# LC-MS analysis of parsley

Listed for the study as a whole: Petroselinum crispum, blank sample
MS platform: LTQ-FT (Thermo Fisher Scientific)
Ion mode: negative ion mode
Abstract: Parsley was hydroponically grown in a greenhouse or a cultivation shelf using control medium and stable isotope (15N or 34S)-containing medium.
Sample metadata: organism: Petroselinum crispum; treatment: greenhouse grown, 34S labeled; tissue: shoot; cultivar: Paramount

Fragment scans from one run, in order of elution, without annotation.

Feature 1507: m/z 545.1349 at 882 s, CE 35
strong (>30%): 203.178 412.927
medium (5-30%): 204.124 204.994 323.222 374.987 449.320 457.107
weak (<5%): 491.138

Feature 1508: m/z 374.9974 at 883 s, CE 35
strong (>30%): 203.062
medium (5-30%): 133.052 241.033

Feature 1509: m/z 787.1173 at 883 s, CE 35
strong (>30%): 383.089 427.231 428.294 445.146 446.244 522.392 563.715 583.710 667.681 698.017

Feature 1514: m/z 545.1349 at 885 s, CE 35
strong (>30%): 203.076

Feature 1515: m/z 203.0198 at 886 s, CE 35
strong (>30%): 68.987 97.026 115.018 140.985
medium (5-30%): 72.954 86.990 113.014 128.966 158.999 185.077

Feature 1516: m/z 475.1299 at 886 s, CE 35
strong (>30%): 409.066 457.180
medium (5-30%): 245.050 254.140 337.332 385.141 400.458 414.176 430.451 458.839

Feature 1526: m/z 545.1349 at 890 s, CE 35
strong (>30%): 203.027

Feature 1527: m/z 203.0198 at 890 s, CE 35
strong (>30%): 68.906 96.992 114.985 140.877
medium (5-30%): 72.990 79.035 86.948 128.948 158.989 184.921

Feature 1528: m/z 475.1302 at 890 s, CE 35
strong (>30%): 225.185 227.089 281.015 385.349 402.950 427.260 428.931 430.924 457.025 457.667

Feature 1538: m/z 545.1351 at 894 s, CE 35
strong (>30%): 203.085

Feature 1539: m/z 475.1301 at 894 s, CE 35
strong (>30%): 337.286 370.878 387.020 409.098 438.960 456.455 457.218
medium (5-30%): 352.065 353.390 385.296

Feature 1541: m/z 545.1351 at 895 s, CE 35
strong (>30%): 203.027 204.122
medium (5-30%): 214.193 527.503
weak (<5%): 370.039

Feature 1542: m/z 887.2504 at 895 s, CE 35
strong (>30%): 645.335
medium (5-30%): 545.059 827.232

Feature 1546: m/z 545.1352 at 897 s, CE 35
strong (>30%): 203.016 204.096
weak (<5%): 410.676

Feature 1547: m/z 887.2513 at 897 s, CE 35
strong (>30%): 645.363
medium (5-30%): 545.050 693.165 807.485
weak (<5%): 410.895 788.699

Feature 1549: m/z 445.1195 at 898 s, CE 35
strong (>30%): 203.053

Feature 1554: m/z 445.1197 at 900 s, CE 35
strong (>30%): 203.067

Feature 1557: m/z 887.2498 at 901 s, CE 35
strong (>30%): 645.292
medium (5-30%): 338.897 544.044 545.030 557.251 585.362 639.865 753.033 827.315 850.834

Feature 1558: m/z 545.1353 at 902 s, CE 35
strong (>30%): 204.110
medium (5-30%): 203.052 528.025
weak (<5%): 256.893 370.030 411.963 448.003 481.143

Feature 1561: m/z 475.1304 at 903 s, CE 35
strong (>30%): 389.135
medium (5-30%): 310.208 325.802 330.897 348.014 370.097 371.107 376.051 432.385 458.320

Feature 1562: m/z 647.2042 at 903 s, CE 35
strong (>30%): 587.337 605.226 615.315
medium (5-30%): 265.171 305.076 379.163 397.246 415.217 514.220 586.335

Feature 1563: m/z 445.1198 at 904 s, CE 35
strong (>30%): 203.103
medium (5-30%): 341.068 426.675
weak (<5%): 241.037 311.073 382.956

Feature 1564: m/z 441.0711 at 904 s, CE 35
strong (>30%): 337.063 340.990 379.038 396.894
medium (5-30%): 191.026 257.042 305.058 343.046 350.956 405.121

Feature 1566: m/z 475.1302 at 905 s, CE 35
strong (>30%): 389.138
medium (5-30%): 290.913 305.006 338.317 371.311 378.318 386.019 412.046 413.385 444.119

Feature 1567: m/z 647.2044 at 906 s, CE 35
strong (>30%): 415.209 587.195 605.279 615.238
medium (5-30%): 265.136 283.115 304.974 397.073 573.161 586.391

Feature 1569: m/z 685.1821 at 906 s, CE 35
strong (>30%): 667.207
medium (5-30%): 303.116 343.009 363.138 521.139 539.131 581.260 625.147
weak (<5%): 321.047 345.020

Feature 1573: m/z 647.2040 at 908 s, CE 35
strong (>30%): 587.433 605.368 615.271
medium (5-30%): 265.163 283.198 305.088 397.132 415.166 555.375 586.777

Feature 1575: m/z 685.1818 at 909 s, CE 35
strong (>30%): 667.197
medium (5-30%): 321.021 343.022 521.095 539.135 581.228 625.226
weak (<5%): 345.172

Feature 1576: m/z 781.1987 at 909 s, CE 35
strong (>30%): 439.015 645.273
medium (5-30%): 263.079 389.092 435.356 569.325 607.187 738.516 749.180 762.996

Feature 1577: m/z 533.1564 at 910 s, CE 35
strong (>30%): 191.048

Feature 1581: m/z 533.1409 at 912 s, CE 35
strong (>30%): 191.117

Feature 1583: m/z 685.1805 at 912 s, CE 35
strong (>30%): 667.093
medium (5-30%): 321.055 342.938 521.140 539.050 581.188 625.141
weak (<5%): 303.167

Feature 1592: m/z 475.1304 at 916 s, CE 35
strong (>30%): 341.021 370.975 412.967 456.342 457.077
medium (5-30%): 132.924 377.916 385.236 386.353 397.283

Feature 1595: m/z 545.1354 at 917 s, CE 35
strong (>30%): 203.096
medium (5-30%): 201.970 369.154 382.203 410.855 419.294 446.934 501.105 526.247 527.174

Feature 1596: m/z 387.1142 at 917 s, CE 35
strong (>30%): 341.118

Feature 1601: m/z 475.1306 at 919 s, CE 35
strong (>30%): 341.083 413.015 456.857
medium (5-30%): 133.070 370.972 395.161 431.017 438.529 441.484 456.218

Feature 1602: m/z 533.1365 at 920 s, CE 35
strong (>30%): 191.083

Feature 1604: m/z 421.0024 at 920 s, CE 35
strong (>30%): 190.940
medium (5-30%): 317.025
weak (<5%): 403.006

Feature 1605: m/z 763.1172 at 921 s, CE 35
strong (>30%): 421.065
medium (5-30%): 224.899 316.999 359.010 525.399 533.258 570.601 628.795 701.194 716.648

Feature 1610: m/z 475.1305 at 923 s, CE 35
strong (>30%): 340.897 413.023 456.834
medium (5-30%): 132.822 370.994 387.024 439.020 459.291

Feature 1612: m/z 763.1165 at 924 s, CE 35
strong (>30%): 421.140
medium (5-30%): 402.853 511.191 587.159 591.285 663.164 701.175

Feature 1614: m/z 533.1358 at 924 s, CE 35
strong (>30%): 190.976 435.917
medium (5-30%): 192.133 342.070 360.154 367.865 414.211 446.098 471.024 516.043

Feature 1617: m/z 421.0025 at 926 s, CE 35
strong (>30%): 191.027
weak (<5%): 317.034 403.099

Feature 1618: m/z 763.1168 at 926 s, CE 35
strong (>30%): 421.016
medium (5-30%): 273.036 421.686
weak (<5%): 496.864

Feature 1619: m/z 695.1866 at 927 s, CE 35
strong (>30%): 491.229 502.740 519.112 651.218 676.437
medium (5-30%): 596.758

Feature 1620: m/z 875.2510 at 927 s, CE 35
strong (>30%): 551.927 645.112
medium (5-30%): 556.018 664.926 683.312

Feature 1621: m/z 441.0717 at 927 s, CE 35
strong (>30%): 336.859 342.973 422.885
medium (5-30%): 161.136 305.030 306.356 319.031 379.237 395.019 396.890

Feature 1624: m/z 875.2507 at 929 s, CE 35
strong (>30%): 645.185 671.057

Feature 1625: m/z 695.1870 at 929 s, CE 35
strong (>30%): 353.052 392.220 596.872
medium (5-30%): 465.142 491.100 498.684 502.711 533.133 631.117

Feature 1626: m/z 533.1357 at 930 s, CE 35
strong (>30%): 191.111 435.850
medium (5-30%): 192.126 341.898 370.153 400.155 417.996 436.466
weak (<5%): 279.763 406.165

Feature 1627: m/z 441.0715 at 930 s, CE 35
strong (>30%): 193.176 337.028 342.928 423.163
medium (5-30%): 239.086 325.273 351.009 397.458 398.252 411.276

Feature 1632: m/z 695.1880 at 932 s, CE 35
strong (>30%): 353.325 503.190 596.975 631.053
medium (5-30%): 659.755

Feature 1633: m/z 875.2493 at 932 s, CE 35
strong (>30%): 644.951 777.200

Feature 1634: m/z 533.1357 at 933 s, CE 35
strong (>30%): 192.114 435.967
medium (5-30%): 191.032 342.068 430.728 434.087 444.062

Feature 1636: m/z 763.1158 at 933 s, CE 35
strong (>30%): 273.906 403.955 421.250 422.276 512.946

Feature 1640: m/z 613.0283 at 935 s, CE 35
strong (>30%): 421.096

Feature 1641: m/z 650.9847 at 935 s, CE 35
strong (>30%): 459.013

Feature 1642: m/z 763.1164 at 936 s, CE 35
strong (>30%): 422.383 592.361 675.053
medium (5-30%): 421.038 421.730 571.934

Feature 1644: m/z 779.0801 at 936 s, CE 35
strong (>30%): 437.177 586.934
medium (5-30%): 283.245 333.041 378.700 549.289 585.972 646.143 719.279

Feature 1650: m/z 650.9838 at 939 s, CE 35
strong (>30%): 459.070

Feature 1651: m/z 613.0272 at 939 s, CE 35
strong (>30%): 421.084

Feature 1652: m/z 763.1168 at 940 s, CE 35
strong (>30%): 422.060 585.654

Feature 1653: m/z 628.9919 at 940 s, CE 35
strong (>30%): 436.977
medium (5-30%): 228.950 333.152 402.981 419.152

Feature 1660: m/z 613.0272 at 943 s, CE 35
strong (>30%): 420.982
weak (<5%): 402.963

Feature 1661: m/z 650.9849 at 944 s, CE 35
strong (>30%): 458.917

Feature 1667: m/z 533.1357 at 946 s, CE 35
strong (>30%): 191.128
weak (<5%): 341.043

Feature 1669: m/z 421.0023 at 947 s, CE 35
strong (>30%): 191.008
medium (5-30%): 403.006

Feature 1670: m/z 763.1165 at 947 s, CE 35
strong (>30%): 421.004
medium (5-30%): 420.112 571.379 662.440

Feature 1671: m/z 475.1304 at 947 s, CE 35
strong (>30%): 412.988 456.817
medium (5-30%): 340.990 371.166 384.964
weak (<5%): 394.756

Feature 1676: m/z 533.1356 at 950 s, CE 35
strong (>30%): 191.110
weak (<5%): 341.027

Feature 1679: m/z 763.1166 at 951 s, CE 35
strong (>30%): 421.137
medium (5-30%): 317.120 591.541 662.080 678.729

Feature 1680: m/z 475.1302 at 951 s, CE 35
strong (>30%): 456.927
medium (5-30%): 341.283 370.913 413.141 438.717
weak (<5%): 394.950 431.031

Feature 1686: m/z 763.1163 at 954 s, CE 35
strong (>30%): 421.159
medium (5-30%): 402.894 665.272

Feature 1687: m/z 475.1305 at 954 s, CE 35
strong (>30%): 457.015
medium (5-30%): 341.101 371.024 384.896 413.001
weak (<5%): 368.745 386.925 394.931

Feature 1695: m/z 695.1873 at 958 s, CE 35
strong (>30%): 350.976 352.998 491.071 597.113 632.547

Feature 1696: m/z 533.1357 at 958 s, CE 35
strong (>30%): 191.074 192.068 436.034
medium (5-30%): 341.869 344.869 472.144 516.148 516.797
weak (<5%): 400.042 487.941

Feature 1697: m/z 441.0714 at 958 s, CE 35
strong (>30%): 191.014 336.882 341.063 342.989 379.344 395.197 398.138 411.089 423.113
medium (5-30%): 277.224

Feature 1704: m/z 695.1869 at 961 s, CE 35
strong (>30%): 353.001 502.777 630.643
medium (5-30%): 229.118 335.049 427.875 503.458 556.660 596.721 598.043

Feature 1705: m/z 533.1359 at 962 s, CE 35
strong (>30%): 191.042 192.175 341.706 435.871
medium (5-30%): 237.903 332.076 399.992 429.920 447.159 497.578

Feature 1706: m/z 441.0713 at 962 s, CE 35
strong (>30%): 336.839 343.153 395.079
medium (5-30%): 232.044 318.688 341.182 379.030 397.113 405.185 423.207

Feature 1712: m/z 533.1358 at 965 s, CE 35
strong (>30%): 191.112 192.115 342.060 436.015
medium (5-30%): 326.349 355.669 399.876 418.029 487.733 516.370

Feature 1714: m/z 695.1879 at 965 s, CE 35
strong (>30%): 352.802 429.063 465.083 502.991 521.261 596.117 596.821

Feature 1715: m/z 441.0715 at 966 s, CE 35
strong (>30%): 193.170 336.867 343.093 379.243 395.278 423.052
medium (5-30%): 243.170 341.159 397.207 410.914

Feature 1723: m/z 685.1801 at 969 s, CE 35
strong (>30%): 521.210 667.119
medium (5-30%): 303.093 320.961 539.074 581.169 625.149
weak (<5%): 479.276

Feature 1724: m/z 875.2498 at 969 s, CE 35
strong (>30%): 645.319 716.203

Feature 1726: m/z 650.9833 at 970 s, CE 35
strong (>30%): 459.072

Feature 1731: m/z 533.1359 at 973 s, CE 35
strong (>30%): 191.146

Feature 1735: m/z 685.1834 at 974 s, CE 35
strong (>30%): 667.142
medium (5-30%): 303.146 321.233 343.076 344.992 521.175 539.118 581.349 625.092
weak (<5%): 363.154

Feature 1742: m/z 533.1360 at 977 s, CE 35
strong (>30%): 191.038

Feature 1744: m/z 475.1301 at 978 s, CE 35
strong (>30%): 456.875
medium (5-30%): 132.961 341.228 370.889 394.980 412.995
weak (<5%): 431.048

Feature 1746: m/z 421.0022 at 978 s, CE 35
strong (>30%): 191.032
medium (5-30%): 317.053 402.962

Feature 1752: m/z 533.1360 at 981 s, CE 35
strong (>30%): 190.998

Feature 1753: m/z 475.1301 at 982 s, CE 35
strong (>30%): 456.935
medium (5-30%): 133.052 368.978 370.990 385.183 413.120 415.419 438.676
weak (<5%): 337.122 395.000

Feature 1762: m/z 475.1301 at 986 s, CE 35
strong (>30%): 456.955
medium (5-30%): 341.166 371.011 385.081 385.946 394.871 412.944 430.973 438.866
weak (<5%): 354.960

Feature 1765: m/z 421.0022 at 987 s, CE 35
strong (>30%): 191.005
medium (5-30%): 316.949 402.907

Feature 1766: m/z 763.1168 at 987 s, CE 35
strong (>30%): 421.050
medium (5-30%): 402.988 551.782 570.714 591.094 628.697 671.465

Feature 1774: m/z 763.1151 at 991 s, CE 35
strong (>30%): 287.141 404.933 418.979 421.185 476.728 591.255
medium (5-30%): 496.766 571.304

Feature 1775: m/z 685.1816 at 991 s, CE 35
strong (>30%): 667.167
medium (5-30%): 321.053 343.095 345.276 363.015 521.158 539.095 581.128 625.263
weak (<5%): 437.225

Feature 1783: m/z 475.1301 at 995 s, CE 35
strong (>30%): 371.936 377.946 388.972 390.109 413.987 457.865
medium (5-30%): 341.753 369.779 385.859 431.930

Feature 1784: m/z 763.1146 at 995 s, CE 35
strong (>30%): 420.984 628.002
medium (5-30%): 241.136 351.309 377.065 419.155 421.696 427.480 591.328 675.201
